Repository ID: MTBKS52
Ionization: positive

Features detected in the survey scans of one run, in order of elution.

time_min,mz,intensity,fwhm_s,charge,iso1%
10.43,110.520,6.1e0,9,-,-
10.44,115.965,2.1e1,3,-,-
10.44,258.890,1.1e1,7,-,-
10.44,182.991,8.4e0,5,-,-
10.44,139.991,2.4e1,7,-,-
10.44,497.303,1.5e1,11,-,-
10.44,101.508,6.1e0,5,-,-
10.44,126.959,5.1e0,4,-,-
10.44,191.176,4.1e0,5,-,-
10.45,699.346,3.3e1,7,-,-
10.45,154.990,1.5e1,6,-,-
10.46,112.518,1.0e1,3,-,-
10.46,415.203,3.0e0,6,-,-
10.46,215.893,2.0e0,6,-,-
10.47,159.964,8.1e0,5,-,-
10.47,182.186,2.0e0,5,-,-
10.48,516.299,2.0e0,6,-,-
10.49,130.969,3.4e1,12,-,-
10.49,113.014,1.4e1,3,-,-
10.49,382.315,3.0e0,5,-,-
10.49,732.281,1.0e1,7,-,-
10.51,101.073,9.1e0,2,-,-
10.51,595.282,6.1e0,5,-,-
10.51,101.006,5.1e0,2,-,-
10.52,730.274,2.3e1,6,-,-
10.52,139.988,2.2e1,3,-,-
10.52,149.021,3.0e0,5,-,-
10.53,497.318,1.3e1,5,-,-
10.55,144.983,7.1e0,12,-,-
10.55,146.967,5.1e0,3,-,-
10.56,477.276,2.0e1,9,-,-
10.56,241.882,1.6e1,6,-,-
10.57,112.959,1.5e1,6,-,-
10.57,145.960,1.0e1,4,-,-
10.58,110.517,5.1e0,4,-,-
10.59,117.947,8.1e0,5,-,-
10.59,102.126,4.1e0,4,-,-
10.60,126.965,6.1e0,3,-,-
10.60,223.993,6.1e0,4,-,-
10.61,169.981,1.6e1,8,-,-
10.61,145.952,1.0e1,2,-,-
10.61,110.975,3.0e0,4,-,-
10.62,117.963,1.4e1,3,-,-
10.62,154.989,1.3e1,6,-,-
10.62,113.014,1.3e1,3,-,-
10.62,142.996,8.1e0,7,-,-
10.62,359.246,5.1e0,3,-,-
10.62,147.933,3.0e0,5,-,-
10.63,186.963,3.4e1,5,-,-
10.63,477.283,1.4e1,4,-,-
10.63,109.022,5.1e0,5,-,-
10.63,152.999,3.0e0,3,-,-
10.64,184.986,2.7e1,18,-,-
10.64,101.003,4.1e0,4,-,-
10.64,137.993,3.0e0,5,-,-
10.65,223.997,6.1e0,9,-,-
10.65,111.524,2.1e1,7,-,-
10.65,143.956,1.8e1,10,-,-
10.65,165.986,1.0e1,9,-,-
10.65,114.017,3.0e0,7,-,-
10.66,101.074,8.1e0,9,-,-
10.67,335.255,1.8e1,4,-,-
10.67,149.022,3.0e0,3,-,-
10.69,241.885,1.6e1,8,-,-
10.69,137.993,3.0e0,5,-,-
10.70,111.980,1.4e1,6,-,-
10.70,261.227,6.1e0,4,-,-
10.70,101.513,5.1e0,4,-,-
10.71,595.280,4.1e0,4,-,-
10.72,128.953,3.6e1,20,-,-
10.72,115.966,2.5e1,7,-,-
10.72,223.997,6.1e0,9,-,-
10.72,204.965,4.1e0,4,-,-
10.73,731.275,1.2e1,3,-,-
10.74,109.513,2.0e0,6,-,-
10.76,113.018,1.1e1,5,-,-
10.76,149.963,3.0e0,3,-,-
10.77,157.999,1.5e1,4,-,-
10.77,101.068,8.1e0,4,-,-
10.78,115.962,1.6e1,4,-,-
10.78,111.985,1.2e1,3,-,-
10.78,117.959,7.1e0,3,-,-
10.78,282.906,3.0e0,6,-,-
10.79,143.960,2.4e1,5,-,-
10.79,159.966,1.1e1,3,-,-
10.79,303.884,6.9e0,8,-,-
10.79,618.215,2.0e0,6,-,-
10.81,156.984,9.9e0,4,-,-
10.82,115.965,2.2e1,5,-,-
10.82,113.015,1.5e1,10,-,-
10.82,140.995,1.2e1,4,-,-
10.82,101.006,6.1e0,4,-,-
10.83,477.280,1.0e1,6,-,-
10.83,102.093,5.1e0,4,-,-
10.83,138.970,4.5e0,6,-,-
10.85,111.522,2.2e1,16,-,-
10.85,165.985,9.1e0,5,-,-
10.86,154.993,1.7e1,8,-,-
10.87,130.968,3.5e1,12,-,-
10.87,169.979,6.1e0,2,-,-
10.87,102.509,3.0e0,2,-,-
10.88,101.073,1.2e1,2,-,-
10.88,110.518,5.1e0,4,-,-
10.88,102.089,4.1e0,4,-,-
10.89,476.278,2.9e1,7,-,-
10.89,306.884,4.1e0,4,-,-
10.89,176.968,4.1e0,4,-,-
10.91,519.335,2.6e1,5,-,-
10.93,278.220,2.0e1,3,-,-
10.93,201.002,3.0e0,4,-,-
10.93,171.995,1.1e1,4,-,-
10.93,112.517,1.1e1,6,-,-
10.94,139.991,2.6e1,7,-,-
10.94,143.962,2.3e1,7,-,-
10.94,102.035,5.1e0,3,-,-
10.94,137.966,4.1e0,5,-,-
10.95,505.256,2.3e1,3,-,-
10.95,102.125,5.1e0,5,-,-
10.97,156.992,7.1e0,8,-,-
10.97,149.950,6.1e0,4,-,-
10.98,101.072,5.1e0,4,-,-
10.98,100.955,4.1e0,3,-,-
10.98,487.238,2.3e1,6,-,-
10.98,391.279,4.8e0,7,-,-
10.98,125.967,4.1e0,5,-,-
10.98,138.985,4.1e0,4,-,-
10.98,110.974,2.0e0,4,-,-
10.99,110.019,3.7e1,93,-,-
10.99,113.016,1.6e1,7,-,-
10.99,577.274,8.1e0,6,-,-
11.00,505.268,2.3e1,5,-,-
11.01,142.002,4.8e0,3,-,-
11.01,121.103,2.0e0,5,-,-
11.02,469.228,9.1e0,5,-,-
11.03,141.963,3.5e1,6,-,-
11.03,101.010,4.1e0,5,-,-
11.04,241.886,1.7e1,4,-,-
11.04,112.516,1.5e1,6,-,-
11.04,154.987,1.1e1,4,-,-
11.04,303.881,4.1e0,4,-,-
11.05,169.979,1.1e1,11,-,-
11.06,101.074,7.1e0,6,-,-
11.06,187.964,4.1e0,6,-,-
11.07,182.982,1.7e1,4,-,-
11.07,217.103,4.1e0,5,-,-
11.07,236.157,2.0e0,4,-,-
11.08,112.520,1.4e1,5,-,-
11.08,117.959,1.3e1,5,-,-
11.08,100.008,7.1e0,6,-,-
11.09,142.990,7.1e0,5,-,-
11.09,128.951,3.3e1,17,-,-
11.09,559.147,6.1e0,3,-,-
11.09,110.971,4.1e0,7,-,-
11.10,184.989,2.4e1,4,-,-
11.10,581.270,4.1e0,5,-,-
11.11,143.963,2.4e1,6,-,-
11.11,156.971,5.1e0,6,-,-
11.12,601.266,6.1e0,5,-,-
11.12,102.507,2.0e0,4,-,-
11.13,479.307,2.1e1,5,-,-
11.14,115.966,2.5e1,12,-,-
11.14,111.985,1.7e1,9,-,-
11.14,102.092,9.1e0,6,-,-
11.15,103.952,3.0e0,5,-,-
11.15,636.228,3.0e0,4,-,-
11.15,110.519,4.1e0,2,-,-
11.15,101.505,4.1e0,3,-,-
11.16,467.121,5.1e0,6,-,-
11.16,260.879,2.0e0,4,-,-
11.17,155.990,3.0e0,5,-,-
11.18,184.984,2.1e1,6,-,-
11.18,124.959,5.1e0,4,-,-
11.18,149.954,4.1e0,2,-,-
11.18,284.912,3.0e0,5,-,-
11.19,111.980,1.3e1,3,-,-
11.19,507.248,3.0e0,4,-,-
11.20,154.984,2.1e1,5,-,-
11.20,113.017,1.2e1,5,-,-
11.20,287.618,5.1e0,4,-,-
11.20,139.987,3.3e1,16,-,-
11.20,130.966,2.8e1,7,-,-
11.20,145.925,5.1e0,2,-,-
11.22,353.275,1.9e1,2,-,-
11.23,128.952,3.4e1,6,-,-
11.24,112.519,1.4e1,5,-,-
11.24,101.070,6.1e0,5,-,-
11.25,100.012,1.1e1,7,-,-
11.25,101.013,6.1e0,7,-,-
11.26,139.991,3.0e1,4,-,-
11.26,130.970,2.6e1,10,-,-
11.26,634.199,7.1e0,4,-,-
11.27,505.258,3.1e1,7,-,-
11.27,127.966,3.0e0,3,-,-
11.28,479.144,2.0e0,4,-,-
11.29,184.989,2.3e1,12,-,-
11.29,443.185,4.1e0,3,-,-
11.30,169.982,8.1e0,6,-,-
11.30,140.964,6.2e0,4,-,-
11.30,208.946,5.1e0,4,-,-
11.31,112.517,1.1e1,3,-,-
11.31,452.225,5.1e0,3,-,-
11.31,139.019,5.1e0,3,-,-
11.31,187.954,3.8e0,4,-,-
11.31,109.100,3.0e0,4,-,-
11.31,186.959,3.0e1,6,-,-
11.31,125.965,5.1e0,3,-,-
11.31,138.965,4.1e0,4,-,-
11.32,469.243,3.4e1,5,-,-
11.33,334.249,2.9e1,6,-,-
11.33,558.159,1.2e1,4,-,-
11.33,157.994,8.1e0,4,-,-
11.33,633.197,7.1e0,3,-,-
11.33,146.983,5.1e0,4,-,-
11.35,559.182,1.1e1,4,-,-
11.35,101.074,9.1e0,5,-,-
11.36,403.145,5.1e0,4,-,-
11.37,488.254,1.9e1,8,-,-
11.37,580.292,1.3e1,4,-,-
11.37,336.264,1.1e1,3,-,-
11.37,130.004,4.1e0,3,-,-
11.37,527.243,1.2e1,4,-,-
11.37,100.015,9.1e0,7,-,-
11.40,184.980,2.5e1,6,-,-
11.40,288.634,1.0e1,5,-,-
11.40,196.003,3.0e0,5,-,-
11.41,143.962,2.4e1,11,-,-
11.41,140.995,1.2e1,3,-,-
11.41,242.888,4.1e0,5,-,-
11.42,139.992,3.0e1,5,-,-
11.42,287.622,7.1e0,8,-,-
11.42,634.176,6.1e0,3,-,-
11.42,187.968,3.0e0,4,-,-
11.43,469.238,2.5e1,3,-,-
11.44,128.955,2.5e1,3,-,-
11.44,470.248,6.1e0,4,-,-
11.44,101.016,4.1e0,4,-,-
11.45,130.968,2.3e1,20,-,-
11.45,112.519,2.0e1,9,-,-
11.45,167.987,6.6e0,6,-,-
11.45,1304.745,2.0e0,4,-,-
11.45,137.998,2.0e0,4,-,-
11.46,111.984,1.3e1,7,-,-
11.46,632.182,1.0e1,5,-,-
11.46,176.972,4.1e0,4,-,-
11.46,282.911,3.0e0,6,-,-
11.47,100.010,1.2e1,4,-,-
11.47,569.256,9.1e0,4,-,-
11.47,128.034,3.0e0,4,-,-
11.48,184.988,2.5e1,4,-,-
11.48,443.197,5.1e0,3,-,-
11.48,563.209,5.1e0,4,-,-
11.48,412.215,6.1e0,5,-,-
11.49,488.240,1.5e1,3,-,-
11.49,102.035,6.1e0,5,-,-
11.49,482.818,2.0e0,4,-,-
11.50,143.965,3.0e1,4,-,-
11.50,128.952,1.9e1,5,-,-
11.50,527.233,9.1e0,4,-,-
11.50,103.955,3.0e0,3,-,-
11.51,467.137,5.1e0,5,-,-
11.51,284.902,4.7e0,3,-,-
11.52,186.964,3.4e1,4,-,-
11.52,115.968,1.7e1,5,-,-
11.52,130.007,9.1e0,8,-,-
11.52,185.995,4.1e0,6,-,-
11.52,124.970,3.0e0,5,-,-
11.53,111.522,2.4e1,14,-,-
11.53,125.971,9.1e0,3,-,-
11.53,172.981,2.0e0,7,-,-
11.53,169.975,9.1e0,6,-,-
11.53,147.960,3.1e0,4,-,-
11.53,112.950,3.0e0,4,-,-
11.54,507.256,6.1e0,4,-,-
11.55,337.280,1.5e1,4,-,-
11.55,558.172,7.1e0,5,-,-
11.55,102.095,5.1e0,5,-,-
11.55,129.956,3.0e0,5,-,-
11.56,353.273,3.6e1,7,-,-
11.58,114.971,6.1e0,7,-,-
11.58,102.021,5.1e0,5,-,-
11.58,153.992,4.1e0,4,-,-
11.58,100.069,2.0e0,5,-,-
11.59,172.981,2.0e0,7,-,-
11.59,112.517,1.7e1,8,-,-
11.59,130.014,7.3e0,3,-,-
11.59,337.184,2.0e0,5,-,-
11.60,117.959,9.1e0,4,-,-
11.61,300.979,6.1e0,4,-,-
11.61,338.268,5.1e0,5,-,-
11.61,149.024,3.0e0,4,-,-
11.62,334.242,9.1e0,4,-,-
11.62,163.990,7.0e0,5,-,-
11.63,522.282,2.8e1,5,-,-
11.63,563.202,3.0e0,4,-,-
11.64,112.520,2.0e1,6,-,-
11.65,279.234,3.3e1,5,-,-
11.65,479.291,2.0e1,4,-,-
11.66,128.952,2.5e1,14,-,-
11.66,333.246,2.5e1,4,-,-
11.66,469.240,1.9e1,5,-,-
11.66,138.973,1.1e1,4,-,-
11.66,280.232,9.2e0,5,-,-
11.66,110.520,5.1e0,10,-,-
11.67,184.987,2.9e1,4,-,-
11.67,143.963,2.6e1,5,-,-
11.67,113.015,1.8e1,17,-,-
11.67,100.961,5.0e0,5,-,-
11.67,620.286,3.0e0,6,-,-
11.68,487.247,3.1e1,3,-,-
11.69,507.265,1.1e1,8,-,-
11.69,354.278,8.1e0,4,-,-
11.69,172.995,2.0e0,5,-,-
11.70,279.236,2.7e1,4,-,-
11.70,471.247,8.1e0,7,-,-
11.70,147.969,5.1e0,4,-,-
11.70,101.964,5.1e0,7,-,-
11.71,335.266,3.6e1,5,-,-
11.71,126.964,5.1e0,4,-,-
11.73,112.517,1.5e1,8,-,-
11.73,635.215,5.1e0,4,-,-
11.74,101.072,1.0e1,10,-,-
11.75,101.509,8.1e0,4,-,-
11.75,184.986,3.3e1,7,-,-
11.75,125.968,9.1e0,2,-,-
11.75,291.871,3.0e0,3,-,-
11.76,279.227,2.2e1,5,-,-
11.76,241.893,1.4e1,5,-,-
11.76,114.966,4.3e0,7,-,-
11.76,151.950,4.1e0,4,-,-
11.77,597.302,1.1e1,4,-,-
11.78,182.971,2.4e1,3,-,-
11.78,337.271,1.2e1,2,-,-
11.78,201.004,5.1e0,7,-,-
11.78,236.942,3.0e0,3,-,-
11.79,243.881,1.6e1,5,-,-
11.80,114.017,6.1e0,5,-,-
11.80,108.024,4.1e0,5,-,-
11.81,130.967,2.0e1,10,-,-
11.81,186.962,3.5e1,11,-,-
11.81,279.234,2.3e1,5,-,-
11.81,169.979,1.2e1,7,-,-
11.81,280.249,1.1e1,5,-,-
11.81,159.964,1.0e1,7,-,-
11.81,100.009,9.1e0,7,-,-
11.81,523.289,6.1e0,3,-,-
11.81,131.925,2.0e0,4,-,-
11.82,182.201,4.1e0,4,-,-
11.82,272.884,4.1e0,5,-,-
11.82,287.902,2.0e0,6,-,-
11.83,130.007,6.1e0,4,-,-
11.84,158.003,1.1e1,6,-,-
11.85,282.906,5.1e0,4,-,-
11.85,338.273,3.0e0,3,-,-
11.86,143.963,2.6e1,7,-,-
11.86,101.008,6.1e0,5,-,-
11.86,459.350,5.1e0,3,-,-
11.86,577.385,5.1e0,4,-,-
11.86,112.520,1.4e1,6,-,-
11.87,100.014,1.0e1,5,-,-
11.88,140.994,2.4e1,14,-,-
11.88,244.886,4.1e0,6,-,-
11.88,102.014,3.0e0,4,-,-
11.89,454.380,1.6e1,4,-,-
11.89,337.278,1.3e1,3,-,-
11.89,496.340,1.1e1,6,-,-
11.89,112.085,2.0e0,3,-,-
11.90,528.408,2.1e1,5,-,-
11.90,292.257,5.1e0,4,-,-
11.90,139.022,3.0e0,5,-,-
11.91,138.981,8.1e0,4,-,-
11.92,108.967,4.1e0,6,-,-
11.92,322.308,1.5e1,6,-,-
11.92,109.023,3.0e0,3,-,-
11.93,313.234,2.5e1,8,1,20
11.93,128.951,2.2e1,4,-,-
11.93,140.952,8.3e0,4,-,-
11.94,445.318,3.1e1,9,-,-
11.94,130.965,2.1e1,5,-,-
11.94,142.962,5.2e0,4,-,-
11.94,156.965,4.1e0,4,-,-
11.95,327.249,8.1e0,3,-,-
11.95,446.310,6.1e0,4,-,-
11.95,116.976,4.1e0,5,-,-
11.96,224.991,5.1e0,4,-,-
11.97,112.517,2.1e1,7,-,-
11.97,223.991,1.0e1,7,-,-
11.97,153.997,6.5e0,5,-,-
11.97,102.507,4.1e0,7,-,-
11.98,367.314,9.3e0,3,-,-
11.98,511.377,6.1e0,4,-,-
11.99,184.985,3.1e1,6,-,-
11.99,113.014,2.0e1,14,-,-
11.99,243.885,1.4e1,9,-,-
12.00,143.959,2.8e1,8,-,-
12.00,291.257,1.7e1,3,-,-
12.00,467.362,1.2e1,4,-,-
12.00,358.261,1.1e1,3,-,-
12.01,142.992,9.1e0,6,-,-
12.01,534.346,4.1e0,2,-,-
12.01,109.023,3.0e0,5,-,-
